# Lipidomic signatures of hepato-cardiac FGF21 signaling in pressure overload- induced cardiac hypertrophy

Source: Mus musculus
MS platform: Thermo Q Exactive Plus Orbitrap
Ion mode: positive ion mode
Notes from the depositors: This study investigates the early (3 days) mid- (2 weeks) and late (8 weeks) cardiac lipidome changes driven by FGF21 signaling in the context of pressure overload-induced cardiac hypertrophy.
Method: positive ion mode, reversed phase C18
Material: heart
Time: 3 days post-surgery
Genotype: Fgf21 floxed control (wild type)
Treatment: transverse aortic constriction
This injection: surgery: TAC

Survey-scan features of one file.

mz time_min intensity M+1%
892.7181 15.30 2.6e6 57
944.7649 15.33 1.5e8 44
918.7534 15.33 3.4e7 67
986.8157 15.33 1.5e7 75
1014.8465 15.33 1.1e7 74
1028.8624 15.33 6.6e6 76
961.8085 15.33 4.0e6 -
960.8004 15.33 4.0e6 -
986.7913 15.33 2.6e6 72
1000.8307 15.33 2.3e6 78
1010.8160 15.37 5.8e6 78
945.7512 15.37 4.6e6 -
1052.8628 15.37 2.7e6 83
880.7151 15.40 7.3e7 75
968.7690 15.40 6.7e7 68
994.7840 15.40 6.6e7 74
863.6911 15.40 5.4e7 64
197.0805 15.40 1.3e7 -
968.7489 15.40 1.0e7 80
994.7609 15.40 9.6e6 77
1036.8321 15.40 4.8e6 74
950.7958 15.40 4.6e6 -
883.7274 15.40 3.5e6 -
1064.8627 15.40 3.2e6 74
924.7719 15.40 2.9e6 -
964.8096 15.40 2.8e6 -
1078.8785 15.40 2.2e6 73
601.5185 15.44 8.6e7 42
1471.0340 15.44 3.8e7 87
1454.0074 15.44 2.4e7 89
1445.0191 15.44 6.6e6 85
575.5028 15.44 5.6e6 39
1427.9921 15.44 4.0e6 89
906.7535 15.44 3.4e6 58
818.7228 15.47 1.4e7 55
988.8315 15.47 8.4e6 70
792.7069 15.47 7.7e6 56
947.7653 15.47 7.6e6 -
920.7484 15.47 6.9e6 86
1016.8618 15.47 6.5e6 78
1480.0219 15.47 5.9e6 95
1497.0483 15.47 3.7e6 67
1030.8771 15.47 3.6e6 72
932.7690 15.47 3.4e6 61
860.7696 15.47 2.1e6 50
970.7834 15.50 7.4e7 70
996.7991 15.50 5.1e7 75
996.7758 15.50 7.3e6 71
1012.8312 15.50 6.6e6 76
971.7657 15.50 6.2e6 -
1040.8616 15.50 5.4e6 75
1038.8469 15.50 4.6e6 72
944.7468 15.50 4.3e6 -
1066.8776 15.50 3.3e6 80
1054.8777 15.50 3.3e6 73
629.5502 15.50 2.7e6 44
1080.8932 15.50 2.2e6 72
844.7384 15.54 3.0e7 58
912.8004 15.54 6.9e6 62
886.7851 15.54 4.0e6 60
896.7643 15.57 2.1e8 33
870.7535 15.57 6.5e7 55
894.7549 15.57 4.9e7 52
868.7390 15.57 2.1e7 -
938.8157 15.57 1.6e7 70
966.8467 15.57 1.5e7 66
980.8625 15.57 8.8e6 71
895.7378 15.57 6.3e6 -
952.8311 15.57 3.7e6 65
936.8004 15.57 3.4e6 87
954.8472 15.57 3.0e6 72
966.8213 15.57 2.4e6 -
910.7840 15.57 2.3e6 62
920.7677 15.61 2.1e8 62
947.7663 15.61 2.6e7 83
962.8154 15.61 1.2e7 74
1004.8626 15.61 6.7e6 74
870.7359 15.61 2.8e6 78
946.7770 15.64 3.2e8 54
1016.8622 15.64 1.9e7 73
988.8316 15.64 1.6e7 76
990.8470 15.64 1.3e7 72
1030.8781 15.64 1.1e7 73
1002.8470 15.64 3.6e6 64
988.8070 15.64 2.8e6 -
1017.8392 15.64 2.2e6 -
972.7991 15.68 4.8e7 72
577.5185 15.68 7.1e6 41
858.7544 15.68 6.8e6 57
1014.8473 15.68 5.9e6 72
603.5346 15.68 5.3e6 44
1447.0347 15.68 5.2e6 84
973.7790 15.68 4.8e6 -
1474.0529 15.68 4.4e6 48
1042.8780 15.68 3.4e6 78
1430.0080 15.68 3.2e6 83
1056.8938 15.68 3.0e6 70
1457.0265 15.68 2.8e6 40
884.7700 15.71 7.2e6 61
1022.8155 15.71 5.9e6 76
972.7754 15.71 4.5e6 -
882.7559 15.71 2.2e6 60
629.5500 15.71 2.1e6 49
922.7838 15.75 2.3e8 63
948.7969 15.75 1.5e8 -
950.8070 15.75 3.4e7 24
998.8149 15.75 2.3e7 72
964.8314 15.75 1.5e7 67
992.8621 15.75 1.5e7 67
1018.8776 15.75 1.3e7 71
950.7846 15.75 1.1e7 18
908.7700 15.75 9.7e6 63
1006.8782 15.75 7.9e6 68
1032.8933 15.75 7.0e6 71
934.7849 15.75 6.4e6 63
998.7893 15.75 4.3e6 78
978.8465 15.75 3.1e6 65
992.8355 15.75 2.1e6 -
927.7408 15.75 2.1e6 -
990.8210 15.75 2.1e6 -
820.7386 15.78 3.3e7 55
923.7681 15.78 8.0e6 -
794.7231 15.78 5.7e6 48
862.7859 15.78 3.9e6 57
960.8000 15.78 3.0e6 69
904.8326 15.78 2.2e6 65
846.7530 15.82 1.5e8 54
899.7678 15.82 1.2e7 -
888.8007 15.82 1.1e7 64
1024.8305 15.82 6.1e6 80
930.8472 15.82 5.6e6 -
898.7783 15.85 8.8e8 54
872.7675 15.85 4.9e8 59
968.8617 15.85 4.3e7 73
940.8311 15.85 2.8e7 65
942.8460 15.85 2.4e7 65
914.8151 15.85 2.1e7 64
982.8774 15.85 1.8e7 72
956.8620 15.85 9.3e6 73
940.8085 15.85 6.8e6 60
954.8459 15.85 5.6e6 63
969.8398 15.85 5.3e6 58
903.7395 15.85 5.1e6 65
913.7943 15.85 4.2e6 61
982.8510 15.85 2.5e6 79
929.8345 15.85 2.3e6 -
996.8569 15.85 2.2e6 69
922.7829 15.88 2.9e8 62
896.7702 15.88 1.0e8 62
949.7802 15.88 4.0e7 33
948.7793 15.88 3.3e7 -
938.8168 15.88 4.0e6 -
927.7402 15.88 2.4e6 57
948.7964 15.91 2.2e8 59
974.8146 15.91 5.5e7 69
992.8621 15.91 1.9e7 68
1018.8778 15.91 1.5e7 74
964.8310 15.91 1.4e7 69
990.8471 15.91 1.0e7 78
974.7912 15.91 9.2e6 69
1006.8777 15.91 8.2e6 67
1032.8936 15.91 7.0e6 73
1044.8936 15.91 3.1e6 80
980.8623 15.91 3.1e6 -
953.7549 15.91 2.3e6 65
860.7702 15.95 1.6e7 59
834.7546 15.95 6.1e6 60
1016.8627 15.95 2.9e6 63
886.7859 15.98 2.4e7 63
1000.8305 15.98 8.2e6 76
1034.9085 15.98 7.1e6 72
898.7664 15.98 2.4e6 -
924.7969 16.02 3.2e8 60
950.8108 16.02 1.6e8 61
951.7963 16.02 2.2e7 47
994.8767 16.02 1.8e7 70
966.8466 16.02 1.7e7 65
1020.8928 16.02 1.1e7 73
1008.8930 16.02 9.3e6 76
912.8017 16.02 8.1e6 59
979.8493 16.02 3.3e6 -
1026.8471 16.02 3.1e6 80
929.7560 16.02 3.1e6 62
955.7711 16.02 2.5e6 65
994.8486 16.02 2.5e6 81
928.8122 16.02 2.1e6 -
981.8657 16.02 2.1e6 -
936.8005 16.05 1.1e7 64
906.7909 16.05 8.3e6 68
925.7805 16.05 5.6e6 -
910.7857 16.05 4.9e6 61
962.8154 16.05 4.7e6 71
932.8054 16.05 3.1e6 63
848.7696 16.08 1.6e8 58
901.7846 16.08 6.6e7 30
822.7547 16.08 3.6e7 57
890.8170 16.08 8.3e6 62
932.8628 16.08 4.8e6 62
796.7391 16.08 4.8e6 51
900.7934 16.12 1.4e9 57
874.7837 16.12 9.9e8 58
970.8780 16.12 4.4e7 68
944.8619 16.12 3.1e7 67
942.8472 16.12 3.0e7 68
916.8308 16.12 2.5e7 66
984.8936 16.12 1.5e7 78
601.5184 16.12 1.4e7 42
958.8784 16.12 1.2e7 65
970.8526 16.12 9.2e6 58
941.8272 16.12 6.9e6 88
915.8105 16.12 6.7e6 65
956.8625 16.12 5.8e6 62
575.5026 16.12 5.7e6 39
905.7548 16.12 5.4e6 78
603.5347 16.12 4.9e6 -
930.8464 16.12 4.1e6 -
883.7739 16.12 3.0e6 58
984.8670 16.12 3.0e6 59
186.0578 16.12 2.7e6 -
926.8143 16.15 1.6e8 68
927.7972 16.15 2.0e7 -
938.8147 16.15 4.6e6 53
950.8138 16.18 1.2e8 69
976.8303 16.18 7.0e7 73
924.8010 16.18 6.2e7 65
976.8075 16.18 1.3e7 86
996.8931 16.18 1.1e7 74
1020.8941 16.18 8.8e6 73
1002.8468 16.18 8.8e6 73
992.8629 16.18 8.4e6 70
968.8630 16.18 8.1e6 69
1034.9097 16.18 5.3e6 73
1010.9095 16.18 5.2e6 70
1046.9093 16.18 3.9e6 77
966.8464 16.18 3.8e6 68
1008.8936 16.18 2.8e6 -
1060.9255 16.18 2.6e6 75
931.7712 16.18 2.1e6 65
862.7859 16.22 2.3e7 60
836.7703 16.22 9.7e6 55
953.8120 16.22 8.8e6 56
994.8780 16.22 7.8e6 75
952.8274 16.25 8.4e7 54
888.8010 16.25 4.6e7 62
914.8170 16.25 2.8e7 67
1022.9085 16.25 6.8e6 67
1036.9246 16.25 5.0e6 71
1028.8624 16.25 2.4e6 73
978.8449 16.29 3.9e7 74
934.8218 16.29 7.6e6 66
940.8327 16.29 4.8e6 63
1048.9244 16.29 3.5e6 72
1062.9415 16.29 2.6e6 74
908.8061 16.32 1.3e7 64
964.8316 16.32 5.3e6 74
882.7907 16.32 4.5e6 63
908.7792 16.32 4.1e6 57
990.8468 16.32 2.6e6 -
876.7997 16.35 6.5e8 60
850.7861 16.35 1.7e8 58
946.8776 16.35 2.5e7 73
918.8472 16.35 2.5e7 61
603.5345 16.35 1.8e7 43
824.7707 16.35 1.5e7 54
577.5186 16.35 1.4e7 41
960.8938 16.35 9.4e6 77
892.8332 16.35 6.6e6 66
918.8260 16.35 3.3e6 50
881.7568 16.35 2.9e6 -
947.8564 16.35 2.9e6 -
551.5029 16.35 2.6e6 -
934.8783 16.35 2.5e6 71
902.8092 16.39 7.6e8 45
928.8303 16.39 2.2e8 72
929.8123 16.39 4.2e7 -
972.8937 16.39 3.7e7 66
944.8630 16.39 2.6e7 66
998.9094 16.39 1.6e7 71
986.9096 16.39 1.6e7 69
1012.9250 16.39 6.7e6 67
944.8409 16.39 4.2e6 72
907.7716 16.39 2.7e6 -
998.8828 16.39 2.7e6 55
931.8185 16.39 2.6e6 -
970.8546 16.39 2.3e6 65
954.8466 16.42 5.1e7 69
970.8788 16.42 1.1e7 70
954.8250 16.42 8.7e6 79
910.8186 16.42 6.0e6 66
884.8055 16.42 3.0e6 62
1004.8628 16.45 1.6e7 74
996.8947 16.45 3.6e6 -
979.8271 16.45 3.6e6 84
1024.9246 16.45 3.4e6 67
1020.8946 16.45 3.4e6 -
1030.8787 16.45 2.6e6 69
1048.9257 16.45 2.5e6 72
1038.9411 16.45 2.3e6 70
1004.8381 16.45 2.3e6 71
1062.9416 16.45 2.1e6 76
890.8166 16.49 2.9e7 61
980.8612 16.49 2.4e7 67
916.8321 16.49 2.3e7 68
864.8020 16.49 9.2e6 58
1022.9099 16.49 3.6e6 72
1050.9403 16.49 2.1e6 70
942.8479 16.52 9.4e6 69
886.8225 16.52 3.4e6 60
936.8368 16.56 5.4e6 66
992.8627 16.56 2.6e6 69
968.8630 16.56 2.2e6 -
910.8220 16.60 4.4e6 61
936.8095 16.60 3.2e6 51
904.8303 16.63 3.2e8 60
930.8413 16.63 2.5e8 53
878.8171 16.63 9.7e7 61
956.8617 16.63 7.7e7 69
974.9084 16.63 2.0e7 66
956.8399 16.63 1.6e7 67
946.8784 16.63 1.5e7 71
1000.9250 16.63 1.5e7 68
972.8941 16.63 1.5e7 72
852.8018 16.63 1.0e7 60
988.9252 16.63 9.6e6 72
1014.9407 16.63 8.6e6 74
920.8634 16.63 4.9e6 66
1026.9407 16.63 4.3e6 80
603.5344 16.63 3.1e6 41
962.9098 16.63 2.9e6 69
946.8544 16.63 2.1e6 -
982.8776 16.66 1.2e7 68
998.9101 16.66 4.1e6 64
1040.9567 16.66 2.6e6 67
938.8496 16.66 2.1e6 66
1032.8939 16.70 3.6e6 77
944.8634 16.73 1.5e7 67
918.8481 16.73 1.2e7 65
1008.8922 16.73 6.6e6 59
862.8225 16.77 6.6e6 -
892.8329 16.77 4.8e6 61
970.8792 16.77 4.4e6 72
888.8382 16.77 3.4e6 59
563.5397 16.77 3.0e6 -
990.8842 16.81 3.3e6 76
958.8745 16.84 9.2e7 58
964.8680 16.84 4.5e6 67
964.8404 16.84 2.7e6 -
932.8612 16.88 1.1e8 56
906.8485 16.88 3.3e7 64
984.8938 16.88 2.0e7 71
1000.9259 16.88 9.5e6 72
974.9100 16.88 9.0e6 72
1002.9396 16.88 8.1e6 69
1028.9568 16.88 7.6e6 71
1016.9567 16.88 6.1e6 69
1042.9725 16.88 6.1e6 73
880.8331 16.88 3.6e6 -
984.8703 16.88 3.4e6 -
948.8921 16.88 3.1e6 69
1010.9098 16.91 2.2e6 70
1034.9089 16.95 2.6e6 75
946.8798 16.98 6.7e6 68
972.8954 16.98 4.4e6 71
890.8540 17.02 2.1e6 60
986.9099 17.08 1.7e7 72
1028.9578 17.08 3.9e6 72
1012.9258 17.08 3.1e6 80
1056.9886 17.08 2.9e6 73
1071.0044 17.08 2.4e6 76
960.8934 17.11 3.5e7 66
934.8799 17.11 1.2e7 67
1002.9418 17.11 7.3e6 68
1030.9713 17.11 5.8e6 70
1044.9885 17.11 4.7e6 73
976.9265 17.11 2.1e6 64
974.9114 17.23 3.7e6 68
1014.9428 17.29 2.7e6 75
988.9268 17.33 1.1e7 70
962.9117 17.33 5.1e6 70
1030.9742 17.33 3.4e6 74
1059.0048 17.33 2.4e6 70
1073.0208 17.33 2.2e6 75
1016.9589 17.51 2.3e6 71
1263.1873 17.70 5.8e6 100
1125.0525 17.89 2.2e6 81
1331.2498 17.91 2.6e6 104
332.3310 18.97 6.4e7 25
360.3621 18.97 2.7e7 28
304.2995 18.97 4.3e6 22
388.3934 18.97 2.5e6 29
203.2231 19.03 1.5e7 11
184.1809 19.03 2.4e6 11
